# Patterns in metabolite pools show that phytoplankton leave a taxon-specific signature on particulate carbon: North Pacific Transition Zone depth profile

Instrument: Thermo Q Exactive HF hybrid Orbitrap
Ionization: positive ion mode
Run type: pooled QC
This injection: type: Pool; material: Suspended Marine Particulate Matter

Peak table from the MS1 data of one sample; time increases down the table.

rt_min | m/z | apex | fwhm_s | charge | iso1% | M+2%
12.50 | 435.105 | 1.5e5 | 11 | - | - | -
12.50 | 144.066 | 5.4e4 | 9 | - | - | -
12.50 | 399.128 | 5.3e4 | 10 | - | - | -
12.50 | 433.103 | 3.4e4 | 9 | - | - | -
12.50 | 646.192 | 3.3e4 | 9 | - | - | -
12.51 | 416.217 | 7.3e4 | 9 | - | - | -
12.51 | 434.137 | 6.4e4 | 10 | - | - | -
12.51 | 371.187 | 5.5e4 | 10 | - | - | -
12.51 | 158.173 | 2.7e4 | 11 | - | - | -
12.53 | 162.076 | 1.5e5 | 7 | - | - | -
12.53 | 376.142 | 1.3e5 | 12 | - | - | -
12.53 | 257.153 | 9.0e4 | 94 | - | - | -
12.53 | 461.129 | 4.8e4 | 13 | - | - | -
12.53 | 393.120 | 3.5e4 | 10 | - | - | -
12.53 | 133.105 | 3.0e4 | 116 | - | - | -
12.53 | 284.295 | 2.7e4 | 107 | - | - | -
12.53 | 379.150 | 2.7e4 | 4 | - | - | -
12.54 | 437.102 | 4.8e4 | 10 | - | - | -
12.54 | 532.165 | 4.0e4 | 6 | - | - | -
12.54 | 488.201 | 2.8e4 | 5 | - | - | -
12.54 | 156.102 | 2.7e4 | 20 | - | - | -
12.59 | 199.991 | 1.0e5 | 9 | - | - | -
12.59 | 389.096 | 8.3e4 | 9 | - | - | -
12.59 | 254.045 | 6.8e4 | 8 | - | - | -
12.59 | 88.040 | 6.5e4 | 7 | - | - | -
12.59 | 149.082 | 6.3e4 | 340 | - | - | -
12.59 | 235.000 | 3.8e4 | 10 | - | - | -
12.59 | 235.967 | 2.7e4 | 6 | - | - | -
12.61 | 186.053 | 5.6e4 | 15 | - | - | -
12.61 | 201.035 | 4.7e4 | 12 | - | - | -
12.61 | 257.949 | 3.3e4 | 5 | - | - | -
12.62 | 100.051 | 3.6e4 | 113 | - | - | -
12.64 | 284.197 | 3.0e4 | 23 | - | - | -
12.64 | 339.621 | 3.0e4 | 31 | - | - | -
12.64 | 264.090 | 2.5e4 | 5 | - | - | -
12.65 | 439.143 | 7.6e4 | 12 | - | - | -
12.67 | 434.187 | 2.6e4 | 9 | - | - | -
12.74 | 339.345 | 7.8e4 | 225 | - | - | -
12.74 | 179.011 | 2.5e4 | 31 | - | - | -
12.76 | 272.970 | 1.3e5 | 202 | - | - | -
12.76 | 112.051 | 9.3e4 | 221 | - | - | -
12.76 | 155.950 | 4.6e4 | 28 | - | - | -
12.76 | 140.959 | 2.5e4 | 19 | - | - | -
12.78 | 238.854 | 3.2e4 | 26 | - | - | -
12.78 | 126.895 | 3.1e4 | 38 | - | - | -
12.78 | 180.102 | 2.6e4 | 91 | - | - | -
12.82 | 124.898 | 2.9e4 | 83 | - | - | -
12.84 | 176.067 | 5.6e4 | 6 | - | - | -
12.84 | 216.940 | 3.1e4 | 31 | - | - | -
12.84 | 303.178 | 2.9e4 | 7 | - | - | -
12.84 | 561.082 | 2.7e4 | 14 | - | - | -
12.85 | 214.943 | 3.9e4 | 27 | - | - | -
12.85 | 327.045 | 3.3e4 | 74 | - | - | -
12.85 | 137.107 | 2.9e4 | 152 | - | - | -
12.88 | 137.071 | 5.5e4 | 174 | - | - | -
12.88 | 269.035 | 5.0e4 | 130 | - | - | -
12.88 | 401.248 | 3.9e4 | 186 | - | - | -
12.88 | 231.124 | 3.5e4 | 9 | - | - | -
12.90 | 349.995 | 7.3e4 | 38 | - | - | -
12.90 | 308.001 | 6.6e4 | 31 | - | - | -
12.90 | 587.249 | 6.1e4 | 26 | 2 | 46 | -
12.90 | 139.098 | 5.0e4 | 72 | - | - | -
12.90 | 216.985 | 4.5e4 | 11 | - | - | -
12.90 | 174.124 | 3.6e4 | 69 | - | - | -
12.90 | 168.946 | 2.7e4 | 26 | - | - | -
12.91 | 228.196 | 6.7e4 | 247 | - | - | -
12.91 | 294.952 | 5.9e4 | 119 | - | - | -
12.91 | 98.985 | 4.6e4 | 12 | - | - | -
12.91 | 312.910 | 4.0e4 | 95 | - | - | -
12.91 | 145.076 | 3.2e4 | 177 | - | - | -
12.91 | 309.998 | 2.6e4 | 26 | - | - | -
12.91 | 175.087 | 2.5e4 | 45 | - | - | -
12.93 | 268.893 | 4.5e4 | 26 | - | - | -
12.93 | 351.991 | 4.3e4 | 53 | - | - | -
12.93 | 173.021 | 3.6e4 | 10 | - | - | -
12.93 | 365.960 | 2.7e4 | 24 | - | - | -
12.95 | 221.922 | 5.7e4 | 33 | - | - | -
12.95 | 195.003 | 4.7e4 | 11 | - | - | -
12.95 | 262.151 | 4.2e4 | 11 | - | - | -
12.95 | 256.264 | 3.1e4 | 144 | - | - | -
12.95 | 341.104 | 2.7e4 | 39 | - | - | -
12.95 | 96.922 | 2.7e4 | 29 | - | - | -
12.96 | 148.106 | 3.1e4 | 72 | - | - | -
12.98 | 187.144 | 6.6e4 | 22 | - | - | -
12.98 | 245.113 | 2.8e4 | 29 | - | - | -
12.98 | 170.092 | 2.7e4 | 31 | - | - | -
12.99 | 196.977 | 4.1e4 | 37 | - | - | -
12.99 | 93.045 | 2.5e4 | 51 | - | - | -
13.05 | 188.128 | 2.8e4 | 46 | - | - | -
13.05 | 192.113 | 2.6e4 | 50 | - | - | -
13.05 | 106.066 | 2.5e4 | 25 | - | - | -
13.05 | 231.124 | 2.5e4 | 9 | - | - | -
13.07 | 303.178 | 3.4e4 | 9 | - | - | -
13.10 | 325.043 | 5.4e4 | 10 | - | - | -
13.10 | 224.982 | 3.9e4 | 6 | - | - | -
13.10 | 97.065 | 3.0e4 | 78 | - | - | -
13.10 | 243.207 | 2.7e4 | 98 | - | - | -
13.11 | 167.023 | 1.6e5 | 7 | - | - | -
13.11 | 243.059 | 1.1e5 | 9 | - | - | -
13.11 | 378.111 | 7.1e4 | 9 | - | - | -
13.11 | 265.041 | 5.9e4 | 8 | - | - | -
13.11 | 264.007 | 5.1e4 | 9 | - | - | -
13.11 | 311.057 | 4.5e4 | 5 | - | - | -
13.11 | 212.043 | 4.3e4 | 8 | - | - | -
13.11 | 313.143 | 4.0e4 | 203 | - | - | -
13.11 | 202.033 | 4.0e4 | 7 | - | - | -
13.11 | 347.025 | 3.7e4 | 9 | - | - | -
13.11 | 281.973 | 3.6e4 | 8 | - | - | -
13.11 | 224.014 | 3.5e4 | 7 | - | - | -
13.11 | 394.076 | 3.3e4 | 6 | - | - | -
13.11 | 228.998 | 2.8e4 | 6 | - | - | -
13.13 | 232.141 | 7.8e4 | 11 | - | - | -
13.13 | 246.964 | 3.8e4 | 9 | - | - | -
13.13 | 259.991 | 3.8e4 | 7 | - | - | -
13.13 | 277.140 | 3.3e4 | 7 | - | - | -
13.13 | 184.980 | 2.9e4 | 8 | - | - | -
13.13 | 177.114 | 2.9e4 | 95 | - | - | -
13.13 | 162.998 | 2.8e4 | 5 | - | - | -
13.13 | 123.117 | 2.6e4 | 38 | - | - | -
13.13 | 192.138 | 2.6e4 | 15 | - | - | -
13.15 | 222.149 | 2.6e4 | 47 | - | - | -
13.16 | 444.271 | 7.2e4 | 76 | - | - | -
13.16 | 102.034 | 3.2e4 | 32 | - | - | -
13.16 | 308.116 | 3.0e4 | 8 | - | - | -
13.18 | 275.143 | 2.7e4 | 74 | - | - | -
13.18 | 274.151 | 2.6e4 | 30 | - | - | -
13.22 | 127.025 | 6.1e4 | 9 | - | - | -
13.24 | 238.977 | 6.2e4 | 8 | - | - | -
13.24 | 428.083 | 3.3e4 | 6 | - | - | -
13.25 | 216.995 | 1.5e5 | 8 | - | - | -
13.25 | 195.013 | 7.2e4 | 8 | - | - | -
13.27 | 98.097 | 2.7e4 | 51 | - | - | -
13.27 | 152.071 | 2.6e4 | 52 | - | - | -
13.30 | 198.992 | 2.5e4 | 58 | - | - | -
13.33 | 121.975 | 3.5e4 | 70 | - | - | -
13.33 | 190.993 | 3.0e4 | 6 | - | - | -
13.36 | 245.057 | 2.5e4 | 6 | - | - | -
13.38 | 153.066 | 2.7e4 | 80 | - | - | -
13.38 | 153.139 | 2.5e4 | 34 | - | - | -
13.39 | 223.075 | 3.7e4 | 13 | - | - | -
13.39 | 338.091 | 3.0e4 | 7 | - | - | -
13.41 | 116.119 | 1.1e5 | 59 | - | - | -
13.41 | 335.074 | 3.1e4 | 4 | - | - | -
13.41 | 348.070 | 2.7e4 | 17 | - | - | -
13.41 | 155.107 | 2.6e4 | 51 | - | - | -
13.42 | 373.094 | 1.1e5 | 101 | - | - | -
13.48 | 84.045 | 4.5e4 | 20 | - | - | -
13.52 | 373.962 | 3.0e4 | 78 | - | - | -
13.53 | 142.123 | 2.6e4 | 41 | - | - | -
13.56 | 222.885 | 2.6e4 | 29 | - | - | -
13.58 | 257.152 | 6.3e4 | 50 | - | - | -
13.59 | 170.093 | 2.9e4 | 83 | - | - | -
13.64 | 64.065 | 4.3e4 | 98 | - | - | -
13.64 | 167.082 | 3.9e4 | 83 | - | - | -
13.64 | 223.097 | 2.6e4 | 116 | - | - | -
13.64 | 450.019 | 2.6e4 | 17 | - | - | -
13.65 | 63.058 | 5.9e4 | 97 | - | - | -
13.65 | 347.993 | 4.2e4 | 86 | - | - | -
13.65 | 120.941 | 3.6e4 | 108 | - | - | -
13.65 | 417.151 | 3.5e4 | 8 | - | - | -
13.65 | 188.128 | 2.6e4 | 13 | - | - | -
13.67 | 85.051 | 3.9e4 | 222 | - | - | -
13.67 | 135.077 | 2.7e4 | 126 | - | - | -
13.68 | 84.045 | 4.9e4 | 60 | - | - | -
13.70 | 167.013 | 5.5e4 | 122 | - | - | -
13.70 | 428.037 | 4.1e4 | 46 | - | - | -
13.72 | 313.996 | 6.9e4 | 200 | - | - | -
13.73 | 100.113 | 9.9e4 | 144 | - | - | -
13.73 | 167.007 | 4.3e4 | 103 | - | - | -
13.73 | 170.118 | 3.9e4 | 191 | - | - | -
13.75 | 171.959 | 5.1e4 | 56 | - | - | -
13.75 | 182.024 | 4.1e4 | 57 | - | - | -
13.75 | 313.044 | 3.2e4 | 90 | - | - | -
13.75 | 119.084 | 3.2e4 | 592 | - | - | -
13.75 | 175.087 | 2.9e4 | 211 | - | - | -
13.75 | 274.151 | 2.7e4 | 27 | - | - | -
13.76 | 414.989 | 6.2e4 | 81 | - | - | -
13.78 | 178.993 | 1.1e5 | 9 | - | - | -
13.78 | 60.082 | 3.1e4 | 51 | - | - | -
13.78 | 149.977 | 2.8e4 | 19 | - | - | -
13.79 | 390.080 | 2.6e4 | 6 | - | - | -
13.79 | 178.986 | 2.6e4 | 60 | - | - | -
13.79 | 128.118 | 2.6e4 | 6 | - | - | -
13.79 | 136.076 | 2.5e4 | 52 | - | - | -
13.81 | 354.941 | 6.4e4 | 163 | - | - | -
13.81 | 200.975 | 5.2e4 | 10 | - | - | -
13.81 | 274.274 | 2.7e4 | 113 | - | - | -
13.82 | 540.211 | 5.2e4 | 41 | - | - | -
13.82 | 207.018 | 3.1e4 | 84 | - | - | -
13.84 | 175.144 | 5.1e4 | 15 | - | - | -
13.84 | 167.118 | 2.6e4 | 13 | - | - | -
13.85 | 140.021 | 8.1e4 | 172 | - | - | -
13.85 | 220.888 | 6.7e4 | 81 | - | - | -
13.85 | 416.987 | 3.1e4 | 69 | - | - | -
13.85 | 311.095 | 2.7e4 | 63 | - | - | -
13.87 | 165.009 | 9.5e4 | 104 | - | - | -
13.87 | 334.023 | 4.2e4 | 82 | - | - | -
13.90 | 182.129 | 3.2e4 | 27 | - | - | -
13.92 | 265.104 | 2.6e4 | 14 | - | - | -
13.93 | 82.066 | 2.6e4 | 55 | - | - | -
